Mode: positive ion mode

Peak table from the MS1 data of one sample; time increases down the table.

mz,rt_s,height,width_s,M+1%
233.080,340,2.1e3,2,-
273.951,340,3.1e3,13,-
236.070,340,2.0e3,3,-
446.310,340,2.5e3,2,-
384.295,341,3.3e3,4,30
389.252,341,3.0e3,3,-
228.267,341,2.7e3,2,-
606.561,341,2.4e3,3,-
245.917,341,2.4e3,7,-
229.945,342,2.0e3,3,-
241.175,342,3.2e3,3,-
344.872,342,2.8e3,8,-
577.525,342,2.2e3,3,-
236.073,342,2.1e3,3,-
218.151,343,4.8e3,8,-
300.290,343,3.3e3,3,-
156.984,343,2.5e3,12,-
460.266,343,2.2e3,2,-
256.954,343,3.7e3,2,-
282.903,344,4.0e3,6,-
234.040,344,2.5e3,7,-
786.599,344,2.2e3,37,-
441.209,344,3.7e3,4,-
790.562,344,3.2e3,7,49
628.534,344,2.5e3,3,-
236.070,344,2.1e3,3,-
760.580,345,3.9e3,60,-
289.139,345,3.6e3,3,-
625.244,345,3.0e3,3,36
218.977,345,2.5e3,5,-
282.907,346,4.2e3,2,-
261.110,346,2.7e3,3,-
463.256,346,2.1e3,8,-
603.533,346,4.1e3,19,-
577.518,346,2.0e3,18,-
359.244,346,3.3e3,5,-
288.270,346,2.4e3,3,-
339.073,346,2.2e3,5,-
374.324,346,2.1e3,3,-
247.891,346,2.0e3,3,-
